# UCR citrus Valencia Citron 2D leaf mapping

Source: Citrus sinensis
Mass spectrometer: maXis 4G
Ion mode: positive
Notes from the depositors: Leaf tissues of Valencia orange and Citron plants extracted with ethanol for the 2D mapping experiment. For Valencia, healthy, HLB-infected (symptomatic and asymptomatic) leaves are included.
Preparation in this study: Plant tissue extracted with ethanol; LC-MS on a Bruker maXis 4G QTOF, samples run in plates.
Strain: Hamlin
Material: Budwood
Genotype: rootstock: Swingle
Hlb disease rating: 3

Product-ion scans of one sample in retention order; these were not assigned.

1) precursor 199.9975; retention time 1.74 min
113.9649:13 117.9330:12 135.9670:11 140.9585:9 158.9734:25 159.0052:8 169.9760:11 170.9436:11 170.9629:10 174.9799:10 176.0152:48 176.0445:11 176.9760:30 188.9771:25 194.0511:9 194.9957:13 197.0591:9 199.9982:100

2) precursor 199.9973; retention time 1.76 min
117.9527:11 125.0015:13 128.0620:11 141.9429:14 157.9792:9 158.0029:47 158.9693:16 161.0213:13 174.9755:9 175.9730:17 176.0153:26 176.9778:77 178.1136:20 180.9478:12 183.0782:9 185.0561:20 194.0536:15 199.9985:100

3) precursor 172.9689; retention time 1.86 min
84.9589:12 125.9904:3 130.0052:7 132.0064:5 142.9853:10 143.9818:11 149.9411:5 150.0143:100 151.0240:7 152.0074:7 153.9445:5 156.9660:7 167.9737:6 170.0405:7

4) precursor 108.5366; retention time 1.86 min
87.0031:32 87.1546:6 96.0130:21 97.5108:7 98.5111:100

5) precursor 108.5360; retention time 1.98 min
87.0045:16 96.0105:29 97.5148:8 98.5119:100 99.5124:7 106.5385:7

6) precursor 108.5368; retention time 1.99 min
87.0035:22 96.0084:18 98.0180:14 98.5123:100

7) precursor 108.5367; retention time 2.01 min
87.0026:18 89.4773:8 96.0092:6 97.5136:6 98.5124:100 98.6146:8 99.0154:9 106.5165:9

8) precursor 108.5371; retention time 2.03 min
87.0071:27 95.0321:8 96.0094:58 98.5124:100

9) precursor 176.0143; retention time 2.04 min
84.9608:39 125.0037:25 133.9773:35 134.9865:34 142.9871:35 143.9959:33 150.0107:31 153.0411:36 153.9177:21 156.9620:100 158.0006:52 158.9623:55 167.0263:28

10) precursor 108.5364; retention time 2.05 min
86.9834:12 87.0042:100 96.0098:78 98.0125:16 104.0119:10 105.0139:6

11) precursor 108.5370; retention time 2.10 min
80.9923:16 86.9794:44 87.0047:62 95.0110:19 96.0104:100

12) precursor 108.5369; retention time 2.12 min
87.0053:25 88.0049:9 96.0080:16 98.5122:100

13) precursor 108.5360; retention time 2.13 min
87.0056:18 95.0151:13 96.0102:13 97.5145:9 98.5125:100

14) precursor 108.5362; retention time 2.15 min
86.7582:17 87.0034:5 97.5160:14 98.5123:100 98.6173:11 105.0071:15 106.5414:15

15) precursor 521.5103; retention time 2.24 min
350.8314:16 360.3858:15 416.8282:13 428.8547:13 442.4776:15 451.4948:14 451.9233:17 460.4480:12 468.8367:13 489.4905:15 498.4953:100 498.9984:18 507.4995:62 507.7106:15 507.9940:21 508.5128:19 516.4849:17 518.0101:13

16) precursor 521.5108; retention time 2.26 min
281.0808:10 352.2020:10 384.3469:11 404.4739:13 413.1549:10 414.3368:11 428.8631:12 454.9301:17 469.9178:10 480.8034:11 498.4926:41 498.9989:11 506.7924:11 507.4979:100 508.0105:17 510.2409:11 516.5081:12 519.0004:28

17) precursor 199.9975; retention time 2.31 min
81.0679:8 149.0111:8 155.0061:6 158.0018:27 158.9736:22 167.0457:7 174.9749:6 175.9731:30 176.0202:30 176.0476:9 176.9482:6 176.9818:19 177.9792:6 179.0356:6 181.9919:15 186.1083:9 192.9826:7 199.9980:100

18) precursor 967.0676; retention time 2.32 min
290.9245:4 321.9332:5 407.7247:4 425.1835:5 433.9565:5 577.7812:5 664.7289:4 677.9735:8 741.6665:5 763.7328:4 789.9884:16 800.6237:7 814.2491:4 818.3758:4 922.0087:100 922.2055:5 923.0120:20 924.0106:7

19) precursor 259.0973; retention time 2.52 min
174.0324:2 177.0566:3 189.0486:4 201.0543:3 203.0326:3 205.0462:3 213.0503:5 217.0486:8 227.0735:13 229.0496:25 234.9477:11 235.9396:3 237.0542:3 243.9711:3 244.0754:4 252.9498:7 253.9529:3 259.0989:100

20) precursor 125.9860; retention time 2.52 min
84.9596:100 102.9722:16 103.9953:9

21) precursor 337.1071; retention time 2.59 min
212.9229:7 251.9110:7 271.9036:9 272.8902:7 276.9004:8 277.8988:8 285.0629:8 294.9206:17 302.9322:11 306.1987:17 307.8958:12 312.9276:25 316.8790:8 324.3351:11 326.8042:7 328.0519:12 330.9428:7 337.1024:100

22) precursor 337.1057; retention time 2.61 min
236.9079:7 248.9354:6 258.8915:7 262.8899:7 270.9110:6 276.9113:18 278.9504:6 294.9313:7 295.9191:8 296.9245:10 301.9067:10 303.8934:6 308.9102:6 309.8737:9 316.1148:8 329.8827:5 330.9413:5 337.1084:100

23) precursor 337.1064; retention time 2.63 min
198.0471:7 199.0378:5 215.0287:5 236.9041:5 246.9306:7 260.0320:6 278.9016:11 287.9634:7 288.9438:6 294.9216:15 300.9085:7 307.0795:7 309.9049:5 311.9076:8 312.9082:7 312.9283:13 335.0140:4 337.1084:100

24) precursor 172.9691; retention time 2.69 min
84.9595:30 90.9025:5 118.0662:7 122.0240:32 131.9310:12 131.9573:7 133.9782:10 142.9812:5 149.0231:8 150.0164:100 151.0155:12 166.0309:8 170.0443:10

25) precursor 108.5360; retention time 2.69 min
87.0065:100 89.9667:32 96.0100:56 99.0119:28

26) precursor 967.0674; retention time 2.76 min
90.1192:4 250.9017:4 266.9185:5 321.9295:5 565.9542:9 632.7087:5 671.8463:5 678.0253:6 694.7165:6 730.7537:6 789.9960:6 921.9376:13 922.0082:100 922.8105:5 922.9338:6 923.0149:34 923.4106:6 924.0104:5

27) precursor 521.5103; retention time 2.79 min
186.9875:9 267.1035:21 296.8520:10 350.0305:10 395.4819:10 401.8336:9 422.8082:12 422.8357:10 448.1703:9 475.5044:9 486.4046:9 498.4933:100 507.4465:10 507.5059:65 507.7594:10 507.9970:25 510.0003:15 519.0156:11

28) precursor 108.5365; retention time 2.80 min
87.0068:100 95.0304:59 96.0093:64 99.0162:50 105.0113:45

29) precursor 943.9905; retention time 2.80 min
420.8265:10 516.3967:7 556.9692:7 594.4106:7 656.7578:6 664.7047:7 677.9772:6 701.0106:11 703.6618:7 724.3364:7 734.2844:10 746.1273:10 799.4048:7 854.6494:9 864.5784:9 870.1365:8 925.6658:8 943.9893:100

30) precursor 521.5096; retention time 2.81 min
265.0891:17 349.3826:12 358.0271:12 368.9167:11 400.9852:13 422.1757:13 428.8691:10 428.9765:11 443.3599:11 445.8395:10 451.4723:11 465.8841:12 498.4920:67 507.4965:100 507.9655:10 508.0019:51 511.0132:11 519.4865:10

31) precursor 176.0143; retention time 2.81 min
84.9583:83 106.9917:94 134.9392:25 135.0915:48 146.9991:48 152.0216:40 154.9637:40 155.0570:48 156.9613:37 158.0001:35 167.0242:60 170.9689:100 176.0112:63

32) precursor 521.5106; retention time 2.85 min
95.0102:24 247.9300:27 265.0847:15 367.8214:16 383.0146:14 404.3988:14 414.6658:22 432.1935:14 435.1313:17 451.9836:16 458.4741:14 498.4843:64 498.9969:18 507.4932:100 507.7203:15 508.0007:31 516.5086:26 518.9993:47

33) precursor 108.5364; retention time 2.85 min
86.0074:14 87.0022:100 95.0296:42 96.0105:33 98.0162:30 105.0155:78

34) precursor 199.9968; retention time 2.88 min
106.9893:9 135.0245:10 158.0018:47 158.9675:10 159.0066:10 175.9744:31 176.0148:24 176.0472:11 176.9775:56 177.0166:11 181.0100:9 183.9664:14 184.9606:12 185.0473:9 191.8014:16 197.0362:9 197.0512:10 199.9977:100

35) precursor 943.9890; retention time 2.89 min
229.0818:12 322.9273:12 350.1561:12 466.8118:13 512.2256:10 605.2519:11 614.5135:10 649.6696:9 653.7438:15 660.6660:9 677.9922:8 686.2186:12 686.7885:18 702.7050:10 739.3132:12 740.7274:17 941.5148:12 943.9847:100

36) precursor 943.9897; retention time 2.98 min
117.0333:9 329.1739:8 479.5537:17 490.1803:8 572.7022:12 577.1356:10 597.6996:10 640.7104:9 644.1699:13 653.7551:11 696.7632:8 712.6924:10 714.1564:12 714.7720:8 741.7534:11 804.6436:10 806.1508:9 943.9948:100

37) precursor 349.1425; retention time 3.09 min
218.9326:8 230.9203:13 244.8784:9 247.8973:9 256.9305:9 258.9138:12 281.0723:8 281.2400:11 289.1736:6 290.8499:8 304.9263:10 313.9299:8 320.9028:16 323.9358:9 328.3129:9 329.1621:10 332.9316:10 349.1454:100

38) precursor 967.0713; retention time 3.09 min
291.9352:4 321.9301:5 433.9485:5 565.9719:4 595.7260:4 612.7477:4 644.7308:4 677.0975:4 677.9736:13 742.3611:4 777.3618:4 789.9749:5 790.9980:5 921.8521:4 922.0133:100 923.0184:25 924.0060:8 933.5758:4

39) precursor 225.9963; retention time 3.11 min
84.9586:8 125.9876:10 152.0654:14 153.0754:9 156.9745:12 160.9698:12 161.9729:13 169.0642:11 178.9789:18 180.0173:12 184.9692:100 192.9643:19 199.0392:24 201.1593:8 204.9680:10 208.9368:13 213.0600:30 225.9945:53

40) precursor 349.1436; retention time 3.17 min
113.1326:17 135.0050:12 149.0556:9 175.1488:12 189.0064:11 220.9641:10 230.9281:9 245.0842:8 249.8884:7 255.9581:7 258.9075:11 259.0934:8 305.8707:15 327.0357:8 330.8700:10 333.4033:13 347.3568:7 349.1449:100

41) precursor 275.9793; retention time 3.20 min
95.0139:11 188.9726:11 212.9175:16 213.0616:17 216.9453:24 224.9179:16 229.0816:22 229.9963:32 230.9427:11 234.9534:100 240.9480:19 243.9182:11 248.9359:14 252.9630:26 254.9568:23 257.9704:63 274.0864:12 274.1573:14

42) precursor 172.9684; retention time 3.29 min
103.0128:6 122.0201:14 126.9989:6 130.0145:14 132.0029:25 133.9799:11 150.0130:100 151.0144:8 170.0412:17

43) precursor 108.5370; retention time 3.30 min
82.0141:21 87.0032:100 96.0094:39 99.0141:15 99.9489:10

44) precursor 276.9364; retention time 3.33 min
76.9726:11 134.9416:11 168.9953:14 172.9242:11 195.8620:8 198.9282:9 198.9690:10 206.9840:8 211.9868:8 218.9339:10 229.9982:18 234.9551:100 236.9579:10 248.9376:23 252.9613:64 253.9642:13 254.9254:8 254.9541:16

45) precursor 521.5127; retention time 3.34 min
247.9453:14 333.3224:12 349.9016:11 350.9436:9 395.4798:21 412.9939:9 464.5425:11 481.2329:11 489.4779:13 489.5211:13 498.4913:75 499.0004:25 499.4970:13 502.0323:10 504.2079:11 507.4944:100 507.9922:36 517.5129:11

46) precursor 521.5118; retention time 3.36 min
186.9892:12 229.0918:11 265.0855:10 270.9145:10 296.1233:17 317.8899:10 339.9854:11 386.8444:10 404.4807:12 406.8539:9 440.7983:11 442.4877:24 447.8250:13 484.7885:10 498.4976:40 499.5010:9 507.4969:100 508.0000:28

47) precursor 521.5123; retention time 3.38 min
137.0258:12 256.9623:11 259.0928:15 265.9439:15 319.9367:10 383.8996:12 430.0577:11 442.1151:11 449.3406:12 473.1293:12 489.4976:14 498.5038:45 498.6509:12 498.9985:39 504.3809:14 507.4989:100 508.0072:31 519.0054:34

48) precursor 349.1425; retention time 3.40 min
238.9437:7 244.9524:9 279.1214:13 281.0763:12 294.9026:10 296.8661:14 296.9260:11 306.9226:9 308.9272:9 315.0547:10 320.8842:20 327.8955:10 329.1482:9 329.8947:11 330.9725:8 338.8950:15 347.2506:9 349.1450:100

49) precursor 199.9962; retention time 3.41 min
125.0116:12 126.9893:10 142.0458:10 152.9511:10 158.0021:26 158.0769:10 158.9666:26 159.9721:11 166.0570:12 168.9687:11 175.9771:11 176.0110:40 176.9789:52 178.9750:12 194.0525:20 194.9860:23 195.0455:12 199.9966:100

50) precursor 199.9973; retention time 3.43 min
117.9540:10 152.9465:9 157.9605:14 158.0047:11 158.9686:25 167.0732:10 175.9741:22 176.0144:51 176.0373:10 176.9760:39 180.9569:9 182.0482:9 183.9841:9 193.9877:20 194.0568:12 194.9933:12 197.0299:9 199.9964:100

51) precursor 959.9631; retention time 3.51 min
352.3900:9 413.9105:8 415.9616:8 507.9167:9 565.9659:9 592.2787:8 676.7109:8 677.1965:9 709.6779:11 738.1696:7 742.2027:11 791.7089:9 829.1172:8 855.1011:11 907.0997:8 922.0154:13 949.9865:10 959.9634:100

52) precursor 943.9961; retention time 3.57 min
163.1341:14 445.9381:10 488.8380:10 562.3945:11 581.6221:18 650.7227:11 668.7482:11 680.6996:13 691.3598:11 714.1875:17 735.2313:10 740.6238:13 761.3627:14 763.1163:14 771.0527:13 774.6756:12 779.8917:12 943.9926:100

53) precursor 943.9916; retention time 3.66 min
229.0901:6 459.3926:6 483.7472:6 582.9066:6 646.7462:7 681.7567:9 686.1387:7 686.5607:6 714.2477:17 731.1644:7 748.2194:10 812.8582:9 819.6904:8 838.7324:6 851.7372:6 896.4452:9 913.1647:6 943.9940:100

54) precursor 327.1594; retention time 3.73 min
179.0921:11 239.0744:44 243.0979:23 247.0821:7 253.0951:7 255.0585:8 259.0906:28 263.0593:10 271.0945:35 272.1019:18 280.9323:19 286.1129:12 293.9149:7 296.0755:10 297.1322:21 308.8843:12 325.1794:7 327.1628:100

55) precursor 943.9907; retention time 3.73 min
199.0584:10 251.0674:11 340.9209:8 545.7219:11 633.7286:8 644.2755:10 665.3004:9 694.1735:8 728.1836:8 734.3621:11 745.5474:9 786.6599:10 824.6209:9 833.5814:9 850.1445:12 855.2526:9 906.6789:12 943.9978:100

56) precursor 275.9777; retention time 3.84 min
152.8986:11 174.9802:11 194.0189:12 198.9054:12 201.0409:13 216.9408:18 218.9601:14 229.0778:11 229.9955:38 234.9531:100 242.9242:11 248.9381:21 252.9613:80 254.9512:12 257.9650:26 259.0973:11 270.9710:12 273.0578:14

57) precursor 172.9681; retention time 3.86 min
97.0090:6 122.0187:9 128.9503:5 131.9994:22 149.0221:14 150.0140:100 156.9579:10 161.0388:21 162.0029:11

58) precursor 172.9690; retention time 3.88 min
84.9607:16 130.0086:16 149.9620:13 150.0139:100 151.0155:5 155.1054:15 160.9927:14 161.0393:13

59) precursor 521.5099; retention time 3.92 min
168.9785:12 232.9234:15 265.0703:15 282.8691:11 326.9055:12 355.0792:14 364.8802:12 384.8612:13 409.3473:12 414.8792:13 415.8298:12 490.9596:13 498.4918:46 498.9891:23 507.5019:100 508.0073:27 509.9887:24 519.0107:18

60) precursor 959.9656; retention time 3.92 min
257.1158:14 626.8881:18 648.7372:15 657.5402:14 683.2289:14 690.7421:14 717.3242:16 769.6909:15 782.1310:14 811.4504:16 823.6624:14 827.6781:14 859.6703:18 922.0124:20 940.9719:22 941.4678:16 958.0150:31 959.9669:100
